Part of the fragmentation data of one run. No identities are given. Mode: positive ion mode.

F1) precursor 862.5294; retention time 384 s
(162.048, 40)
(177.111, 37)
(179.076, 37)
(219.115, 35)
(222.178, 56)
(251.176, 35)
(259.037, 37)
(319.243, 46)
(358.100, 35)
(369.251, 34)
(370.253, 34)
(371.177, 36)
(388.239, 34)
(399.164, 36)
(409.235, 40)
(412.172, 40)
(419.184, 36)
(426.111, 36)
(477.195, 35)
(485.206, 47)
(502.272, 37)
(511.088, 38)
(515.344, 100)
(516.349, 40)
(537.252, 53)
(593.275, 95)
(640.390, 48)
(708.340, 77)
(709.334, 54)
(709.381, 35)
(782.373, 41)
(795.534, 89)
(796.533, 52)
(807.382, 37)
(817.480, 40)
(829.474, 35)

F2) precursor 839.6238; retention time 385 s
(100.109, 16)
(116.068, 22)
(128.108, 17)
(156.102, 63)
(182.063, 21)
(182.116, 22)
(210.147, 20)
(213.158, 26)
(220.100, 12)
(243.167, 23)
(244.168, 14)
(264.123, 12)
(270.204, 60)
(271.207, 11)
(318.195, 19)
(323.234, 13)
(331.144, 27)
(359.140, 43)
(388.237, 13)
(389.137, 14)
(397.303, 97)
(398.311, 32)
(444.197, 100)
(445.198, 12)
(486.290, 13)
(495.261, 22)
(496.268, 17)
(513.288, 27)
(515.350, 30)
(516.351, 11)
(520.295, 11)
(571.293, 33)
(598.323, 12)
(599.334, 15)
(725.427, 11)
(835.623, 24)

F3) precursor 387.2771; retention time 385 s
(45.070, 20)
(133.079, 29)
(154.059, 24)
(164.035, 20)
(177.105, 23)
(183.112, 20)
(199.097, 20)
(211.139, 21)
(212.150, 20)
(221.132, 21)
(227.060, 29)
(230.148, 24)
(241.155, 25)
(257.118, 23)
(258.189, 20)
(265.159, 23)
(267.169, 20)
(280.294, 22)
(281.047, 22)
(287.179, 27)
(298.672, 29)
(304.235, 22)
(307.231, 24)
(308.975, 21)
(331.706, 25)
(344.145, 28)
(345.157, 20)
(351.300, 40)
(356.291, 36)
(372.229, 20)
(372.286, 24)
(384.235, 49)
(384.744, 33)
(385.239, 25)
(385.297, 100)
(385.750, 23)

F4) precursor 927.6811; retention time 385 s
(97.027, 15)
(158.120, 18)
(301.174, 22)
(311.155, 18)
(341.203, 19)
(353.217, 16)
(391.262, 18)
(410.331, 16)
(418.222, 15)
(433.219, 19)
(434.284, 18)
(436.290, 16)
(441.172, 16)
(469.254, 18)
(473.576, 16)
(494.306, 17)
(515.232, 16)
(515.342, 100)
(516.226, 16)
(516.350, 17)
(517.244, 28)
(551.190, 16)
(565.231, 18)
(577.323, 17)
(583.220, 18)
(606.373, 17)
(640.752, 16)
(670.780, 17)
(694.843, 21)
(708.392, 18)
(749.005, 16)
(793.098, 15)
(795.544, 24)
(821.348, 22)
(880.778, 16)
(924.687, 16)

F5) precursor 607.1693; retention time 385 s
(107.964, 26)
(111.041, 21)
(139.088, 22)
(155.096, 23)
(166.032, 71)
(167.037, 40)
(184.038, 36)
(184.118, 24)
(203.173, 23)
(205.121, 22)
(222.020, 40)
(230.069, 23)
(261.213, 21)
(287.189, 26)
(289.925, 21)
(364.113, 51)
(366.108, 35)
(408.099, 100)
(409.101, 38)
(410.102, 83)
(424.086, 25)
(426.100, 41)
(426.197, 21)
(465.743, 23)
(477.273, 33)
(493.103, 25)
(516.819, 23)
(537.082, 67)
(541.096, 24)
(542.354, 25)
(564.247, 21)
(565.135, 21)
(582.869, 28)
(604.884, 29)
(605.197, 71)
(605.410, 46)

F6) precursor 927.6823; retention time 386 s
(211.154, 21)
(221.111, 18)
(248.091, 20)
(319.119, 20)
(319.225, 18)
(337.231, 21)
(349.244, 17)
(351.230, 16)
(388.239, 19)
(396.139, 20)
(400.222, 16)
(427.204, 20)
(445.908, 20)
(462.150, 25)
(462.214, 19)
(467.161, 17)
(467.308, 18)
(494.266, 17)
(503.705, 16)
(515.223, 19)
(515.343, 100)
(516.337, 57)
(518.259, 18)
(519.256, 17)
(536.315, 17)
(576.400, 20)
(626.130, 17)
(647.227, 17)
(651.411, 18)
(721.318, 16)
(737.940, 16)
(743.129, 17)
(795.548, 20)
(854.381, 22)
(908.663, 17)
(923.673, 21)

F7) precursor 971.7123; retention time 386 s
(194.155, 58)
(210.149, 52)
(222.152, 72)
(223.151, 57)
(252.157, 60)
(323.231, 100)
(324.241, 52)
(325.230, 58)
(335.235, 92)
(336.239, 63)
(337.257, 58)
(365.269, 53)
(389.218, 47)
(419.151, 56)
(450.256, 47)
(457.273, 45)
(478.330, 50)
(483.320, 83)
(502.776, 66)
(515.347, 50)
(517.233, 48)
(533.370, 71)
(535.369, 47)
(539.094, 71)
(583.350, 51)
(645.214, 45)
(661.186, 50)
(672.054, 51)
(687.805, 52)
(856.523, 48)
(862.177, 62)
(874.263, 55)
(881.050, 47)
(897.950, 47)
(927.921, 51)
(968.444, 53)

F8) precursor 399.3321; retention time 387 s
(123.078, 8)
(133.066, 10)
(135.077, 18)
(140.147, 9)
(144.076, 12)
(156.089, 8)
(157.095, 9)
(161.099, 9)
(165.095, 9)
(166.080, 12)
(172.116, 9)
(175.069, 9)
(175.090, 13)
(179.103, 9)
(188.102, 10)
(193.122, 10)
(195.113, 9)
(199.064, 9)
(207.101, 26)
(223.148, 8)
(231.092, 9)
(246.098, 9)
(254.248, 9)
(263.122, 19)
(273.155, 10)
(307.176, 9)
(319.155, 10)
(319.223, 14)
(357.140, 9)
(365.240, 11)
(365.729, 10)
(376.210, 11)
(381.319, 9)
(381.358, 14)
(396.056, 10)
(397.293, 100)

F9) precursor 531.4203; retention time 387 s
(160.943, 5)
(188.107, 6)
(249.158, 5)
(253.145, 5)
(269.023, 5)
(290.264, 5)
(295.927, 8)
(301.219, 6)
(312.308, 5)
(319.233, 6)
(331.115, 5)
(342.228, 5)
(343.654, 5)
(345.254, 5)
(373.112, 5)
(409.848, 5)
(413.300, 5)
(419.180, 9)
(431.274, 7)
(439.251, 6)
(447.545, 6)
(456.218, 5)
(475.735, 6)
(478.674, 5)
(495.294, 5)
(495.329, 5)
(497.323, 31)
(497.818, 20)
(498.324, 5)
(498.826, 5)
(501.822, 5)
(502.219, 6)
(505.801, 10)
(529.244, 5)
(529.369, 100)
(529.899, 5)

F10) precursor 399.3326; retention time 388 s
(98.025, 9)
(107.081, 10)
(109.101, 11)
(119.084, 9)
(121.075, 8)
(122.096, 10)
(125.011, 11)
(129.930, 8)
(135.077, 16)
(145.094, 10)
(149.027, 9)
(165.088, 10)
(170.003, 11)
(175.107, 12)
(181.117, 9)
(207.094, 9)
(215.091, 9)
(217.119, 9)
(218.108, 8)
(226.820, 10)
(231.975, 10)
(263.132, 15)
(271.150, 13)
(279.132, 10)
(307.138, 9)
(322.066, 10)
(336.045, 9)
(349.181, 11)
(350.685, 10)
(359.250, 9)
(365.238, 14)
(367.750, 11)
(369.102, 10)
(379.324, 9)
(397.289, 100)

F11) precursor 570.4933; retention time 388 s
(113.133, 25)
(127.141, 21)
(133.083, 51)
(142.817, 23)
(145.016, 21)
(198.043, 23)
(221.078, 22)
(229.143, 22)
(251.116, 22)
(262.924, 22)
(265.169, 25)
(272.265, 26)
(273.083, 27)
(288.936, 21)
(291.236, 24)
(309.777, 22)
(371.227, 49)
(372.221, 39)
(377.214, 29)
(403.354, 26)
(427.139, 23)
(433.832, 23)
(438.242, 27)
(439.263, 27)
(447.204, 21)
(461.966, 22)
(468.250, 26)
(484.286, 27)
(505.807, 21)
(519.937, 31)
(534.170, 24)
(549.245, 22)
(549.328, 23)
(553.429, 100)
(554.440, 24)
(567.340, 22)

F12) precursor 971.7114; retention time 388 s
(226.957, 85)
(247.167, 78)
(295.164, 75)
(309.248, 100)
(323.206, 67)
(324.238, 75)
(324.309, 65)
(335.238, 69)
(337.244, 73)
(409.258, 64)
(429.181, 69)
(433.190, 67)
(433.281, 78)
(441.268, 69)
(503.705, 67)
(512.323, 65)
(515.340, 71)
(517.367, 87)
(528.751, 73)
(531.271, 93)
(553.290, 80)
(565.217, 65)
(577.252, 75)
(609.371, 65)
(617.648, 80)
(632.341, 65)
(648.443, 91)
(673.489, 67)
(783.437, 93)
(819.393, 91)
(825.009, 69)
(867.339, 76)
(898.833, 67)
(904.804, 89)
(920.430, 71)
(967.723, 85)

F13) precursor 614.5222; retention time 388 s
(117.090, 24)
(118.098, 20)
(131.083, 22)
(133.084, 39)
(135.101, 21)
(156.032, 23)
(166.091, 21)
(177.111, 96)
(184.064, 20)
(211.064, 22)
(212.231, 22)
(235.117, 20)
(271.147, 20)
(271.264, 31)
(277.181, 22)
(279.205, 20)
(307.068, 20)
(315.185, 23)
(321.027, 24)
(367.090, 27)
(403.734, 20)
(404.342, 20)
(411.182, 23)
(427.007, 20)
(436.224, 26)
(436.698, 20)
(447.258, 23)
(507.245, 23)
(534.418, 20)
(582.202, 21)
(585.358, 29)
(595.425, 28)
(597.454, 100)
(597.509, 21)
(598.456, 32)
(611.250, 32)

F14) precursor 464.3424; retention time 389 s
(125.132, 27)
(133.086, 88)
(144.076, 42)
(166.086, 73)
(177.110, 70)
(179.127, 28)
(188.101, 56)
(201.116, 28)
(221.136, 26)
(232.126, 47)
(254.138, 27)
(258.089, 32)
(271.266, 35)
(276.154, 33)
(277.163, 30)
(279.196, 44)
(279.707, 46)
(283.168, 52)
(285.179, 28)
(306.684, 31)
(333.186, 45)
(334.164, 28)
(337.168, 49)
(362.225, 44)
(373.210, 100)
(375.218, 29)
(377.210, 29)
(398.722, 26)
(431.282, 54)
(431.781, 32)
(439.769, 27)
(450.234, 31)
(462.284, 32)

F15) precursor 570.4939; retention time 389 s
(133.085, 14)
(165.092, 12)
(166.089, 15)
(177.110, 12)
(221.139, 12)
(251.074, 12)
(254.136, 14)
(309.185, 12)
(310.109, 12)
(315.296, 13)
(323.227, 14)
(327.192, 13)
(330.836, 13)
(334.248, 13)
(341.032, 14)
(348.995, 15)
(359.208, 13)
(371.227, 24)
(377.326, 12)
(384.243, 13)
(404.049, 13)
(415.260, 14)
(434.765, 15)
(436.310, 12)
(459.040, 12)
(480.801, 13)
(534.339, 12)
(549.140, 12)
(553.427, 100)
(554.146, 13)
(554.431, 21)
(555.430, 20)
(556.313, 14)
(568.272, 25)
(568.440, 15)
(568.865, 12)

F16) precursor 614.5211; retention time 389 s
(133.088, 44)
(146.058, 47)
(147.087, 47)
(177.111, 70)
(182.037, 45)
(200.042, 52)
(221.138, 45)
(226.949, 45)
(239.144, 44)
(269.121, 51)
(294.210, 53)
(297.232, 59)
(311.214, 46)
(316.284, 47)
(327.190, 48)
(360.253, 42)
(391.219, 42)
(397.205, 54)
(406.754, 48)
(411.747, 71)
(415.251, 42)
(447.371, 51)
(455.312, 46)
(467.324, 61)
(475.127, 48)
(524.138, 46)
(567.271, 51)
(574.185, 44)
(582.355, 54)
(585.358, 79)
(593.347, 57)
(597.451, 100)
(598.448, 92)
(608.899, 43)
(611.347, 43)
(612.465, 66)

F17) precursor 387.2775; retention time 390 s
(107.081, 23)
(141.131, 28)
(155.096, 35)
(168.100, 28)
(177.110, 23)
(205.155, 27)
(207.064, 26)
(243.153, 30)
(252.980, 33)
(258.185, 23)
(270.255, 30)
(274.258, 25)
(280.296, 28)
(284.353, 30)
(293.180, 35)
(296.180, 26)
(321.241, 25)
(344.211, 23)
(345.131, 23)
(356.307, 46)
(357.328, 28)
(362.220, 25)
(368.322, 24)
(368.979, 27)
(370.307, 24)
(372.293, 24)
(384.249, 78)
(384.743, 45)
(385.177, 40)
(385.240, 35)
(385.289, 100)
(385.363, 27)
(385.762, 26)

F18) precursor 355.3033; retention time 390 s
(99.043, 6)
(105.069, 7)
(113.894, 8)
(117.066, 7)
(122.094, 6)
(129.074, 7)
(147.991, 7)
(165.085, 6)
(187.153, 7)
(215.172, 6)
(216.187, 7)
(217.879, 7)
(218.155, 7)
(218.914, 6)
(220.924, 12)
(223.089, 6)
(245.773, 6)
(255.089, 6)
(288.932, 7)
(297.239, 6)
(303.229, 5)
(309.213, 8)
(311.278, 7)
(314.210, 5)
(317.148, 6)
(319.261, 5)
(321.070, 6)
(322.269, 6)
(322.305, 7)
(323.206, 7)
(323.732, 6)
(335.187, 8)
(353.149, 6)
(353.194, 6)
(353.264, 100)
(353.313, 8)

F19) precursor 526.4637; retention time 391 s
(113.126, 9)
(133.084, 19)
(145.013, 8)
(157.085, 9)
(174.028, 10)
(177.107, 16)
(188.099, 14)
(189.043, 10)
(194.071, 9)
(210.065, 11)
(211.061, 9)
(213.058, 9)
(213.093, 8)
(223.107, 9)
(227.240, 10)
(228.908, 11)
(229.076, 10)
(257.974, 11)
(272.271, 9)
(285.119, 11)
(327.201, 13)
(338.266, 9)
(403.813, 10)
(429.259, 10)
(447.161, 10)
(474.416, 9)
(489.120, 9)
(494.823, 9)
(495.271, 9)
(497.825, 9)
(505.314, 11)
(506.306, 9)
(509.405, 100)
(510.409, 39)
(523.259, 9)
(524.174, 9)

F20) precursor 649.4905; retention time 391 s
(137.093, 66)
(153.072, 69)
(191.119, 82)
(207.134, 55)
(208.095, 70)
(237.089, 65)
(237.129, 61)
(251.115, 56)
(257.175, 58)
(309.248, 55)
(311.246, 100)
(318.205, 54)
(333.206, 66)
(337.232, 62)
(338.244, 83)
(338.281, 65)
(353.213, 66)
(373.239, 61)
(397.812, 59)
(446.198, 56)
(475.331, 56)
(479.196, 55)
(489.203, 56)
(490.216, 58)
(500.288, 56)
(534.266, 58)
(541.096, 55)
(555.806, 70)
(569.193, 55)
(581.111, 59)
(585.322, 56)
(592.126, 79)
(603.107, 59)
(611.116, 65)
(646.484, 65)
(647.140, 73)

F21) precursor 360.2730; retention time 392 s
(97.054, 57)
(105.072, 73)
(145.014, 55)
(148.086, 69)
(162.967, 57)
(176.079, 60)
(176.119, 69)
(177.021, 58)
(177.113, 61)
(184.878, 63)
(193.080, 66)
(202.131, 61)
(205.121, 79)
(208.134, 64)
(211.058, 67)
(216.000, 64)
(225.154, 58)
(229.078, 63)
(231.981, 61)
(233.073, 67)
(238.041, 72)
(239.135, 55)
(249.117, 69)
(250.123, 82)
(274.173, 81)
(292.935, 61)
(297.246, 70)
(302.301, 75)
(316.886, 58)
(317.195, 96)
(319.230, 57)
(320.231, 88)
(336.698, 64)
(341.826, 58)
(342.290, 61)
(358.353, 100)

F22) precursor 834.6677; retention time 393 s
(117.088, 58)
(125.129, 60)
(133.083, 61)
(135.089, 60)
(189.080, 53)
(191.182, 55)
(226.949, 70)
(235.126, 48)
(237.145, 57)
(257.077, 51)
(338.203, 51)
(338.241, 58)
(360.254, 53)
(401.031, 51)
(412.252, 100)
(415.264, 51)
(424.887, 53)
(430.254, 53)
(431.187, 58)
(447.262, 57)
(482.256, 48)
(493.271, 58)
(495.280, 53)
(496.255, 49)
(497.209, 60)
(538.350, 66)
(553.313, 62)
(599.379, 48)
(675.158, 55)
(698.789, 57)
(728.186, 51)
(735.072, 52)
(759.423, 53)
(769.538, 57)
(785.415, 66)
(823.157, 52)

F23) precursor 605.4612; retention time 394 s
(128.954, 70)
(145.097, 70)
(155.064, 61)
(159.112, 64)
(175.148, 72)
(193.102, 66)
(203.057, 67)
(245.196, 57)
(267.220, 70)
(273.145, 80)
(286.306, 75)
(304.117, 70)
(310.257, 69)
(317.116, 67)
(335.067, 64)
(345.172, 61)
(368.154, 100)
(384.239, 64)
(404.181, 69)
(442.259, 64)
(445.374, 89)
(447.219, 61)
(448.218, 72)
(449.256, 61)
(453.115, 62)
(510.076, 64)
(529.203, 70)
(539.199, 70)
(557.261, 64)
(563.353, 61)
(570.865, 66)
(591.250, 74)
(602.477, 70)
(602.853, 64)
(603.346, 66)
(603.474, 62)

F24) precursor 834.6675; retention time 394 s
(80.003, 46)
(104.054, 66)
(113.126, 51)
(122.087, 43)
(131.083, 46)
(133.085, 100)
(134.087, 44)
(151.111, 48)
(175.093, 41)
(220.924, 44)
(221.158, 46)
(266.141, 53)
(281.107, 49)
(304.996, 47)
(339.314, 42)
(353.215, 50)
(360.877, 47)
(376.252, 46)
(390.251, 66)
(392.046, 54)
(415.158, 46)
(430.253, 47)
(453.293, 47)
(495.341, 50)
(499.194, 60)
(502.865, 41)
(515.286, 48)
(521.253, 42)
(538.806, 43)
(555.238, 44)
(566.892, 44)
(739.578, 47)
(773.135, 42)
(800.575, 49)
(803.365, 58)
(830.568, 52)

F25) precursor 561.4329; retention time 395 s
(105.066, 80)
(163.114, 96)
(169.971, 82)
(187.022, 69)
(188.098, 82)
(193.055, 80)
(211.003, 73)
(211.064, 98)
(223.142, 100)
(253.068, 67)
(257.239, 71)
(284.205, 80)
(289.921, 93)
(302.277, 69)
(313.184, 80)
(317.116, 80)
(337.150, 98)
(349.173, 95)
(382.240, 78)
(464.343, 80)
(471.792, 75)
(479.035, 89)
(484.824, 75)
(493.177, 93)
(494.283, 100)
(517.253, 82)
(520.249, 93)
(545.224, 69)
(550.250, 76)
(552.362, 76)
(552.863, 71)
(558.817, 76)
(559.311, 89)
(559.347, 84)
(559.398, 78)
(559.439, 76)

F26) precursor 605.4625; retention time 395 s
(158.057, 61)
(177.113, 100)
(196.098, 54)
(221.045, 59)
(261.042, 65)
(267.191, 66)
(272.093, 65)
(292.179, 55)
(305.135, 73)
(337.121, 76)
(338.163, 52)
(358.303, 59)
(362.906, 59)
(384.238, 56)
(386.188, 63)
(396.313, 55)
(399.171, 51)
(407.212, 61)
(433.226, 62)
(437.233, 51)
(444.291, 76)
(447.190, 61)
(450.124, 51)
(451.193, 58)
(488.279, 65)
(497.230, 63)
(529.157, 49)
(547.219, 58)
(580.263, 49)
(583.310, 66)
(583.825, 51)
(585.422, 51)
(588.417, 49)
(589.426, 59)
(603.339, 41)
(603.415, 79)

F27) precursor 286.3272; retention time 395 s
(46.070, 44)
(105.065, 44)
(115.070, 49)
(139.048, 58)
(148.988, 48)
(151.148, 38)
(159.074, 39)
(161.066, 36)
(177.161, 50)
(187.902, 52)
(189.161, 100)
(197.061, 49)
(201.071, 40)
(208.133, 45)
(214.099, 53)
(219.120, 44)
(221.937, 35)
(227.132, 43)
(233.225, 51)
(238.009, 44)
(242.139, 40)
(246.072, 47)
(252.239, 39)
(268.302, 39)
(269.303, 38)
(273.145, 42)
(284.299, 37)
(284.329, 41)

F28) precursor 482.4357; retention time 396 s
(136.044, 21)
(140.061, 26)
(155.093, 25)
(177.109, 34)
(181.125, 29)
(189.039, 23)
(199.131, 24)
(201.113, 24)
(237.138, 23)
(244.984, 26)
(248.043, 26)
(249.113, 28)
(274.119, 25)
(276.146, 21)
(283.172, 61)
(289.165, 23)
(289.264, 26)
(291.217, 21)
(299.129, 23)
(303.378, 26)
(321.209, 21)
(324.233, 32)
(340.223, 27)
(362.220, 22)
(381.695, 24)
(414.676, 26)
(421.133, 26)
(446.752, 26)
(453.285, 21)
(461.269, 36)
(461.807, 21)
(463.378, 26)
(463.708, 23)
(465.376, 100)
(466.378, 65)
(480.264, 28)

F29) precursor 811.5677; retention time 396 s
(120.078, 92)
(165.087, 74)
(171.078, 66)
(175.108, 67)
(178.956, 67)
(221.133, 72)
(228.099, 70)
(233.065, 85)
(262.930, 93)
(267.201, 84)
(317.212, 79)
(319.211, 67)
(359.211, 70)
(369.055, 74)
(377.159, 75)
(395.252, 74)
(403.333, 84)
(441.267, 70)
(450.192, 82)
(464.287, 74)
(469.749, 69)
(484.049, 72)
(487.237, 70)
(491.182, 84)
(502.713, 87)
(515.330, 70)
(530.192, 67)
(575.301, 80)
(588.900, 84)
(597.397, 70)
(598.336, 67)
(658.720, 79)
(705.993, 70)
(756.819, 67)
(772.425, 100)
(809.537, 70)

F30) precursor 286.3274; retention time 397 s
(94.019, 68)
(119.082, 48)
(122.111, 65)
(125.091, 52)
(135.115, 49)
(139.070, 51)
(147.053, 57)
(149.121, 57)
(153.102, 83)
(173.131, 55)
(182.128, 61)
(187.148, 67)
(189.157, 47)
(190.168, 57)
(206.200, 60)
(220.928, 57)
(225.145, 47)
(225.219, 59)
(250.145, 63)
(254.111, 51)
(261.088, 69)
(265.149, 64)
(267.157, 48)
(270.212, 48)
(278.098, 55)
(284.165, 80)
(284.294, 51)
(284.333, 100)

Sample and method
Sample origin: Cyanobacteria
Acquired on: maXis
Preparation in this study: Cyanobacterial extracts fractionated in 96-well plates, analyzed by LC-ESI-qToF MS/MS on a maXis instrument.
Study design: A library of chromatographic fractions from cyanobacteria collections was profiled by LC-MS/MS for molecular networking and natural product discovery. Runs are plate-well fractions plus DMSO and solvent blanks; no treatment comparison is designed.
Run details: method: LC-ESI-qToF MS/MS, maXis
Data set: Cyanobacteria
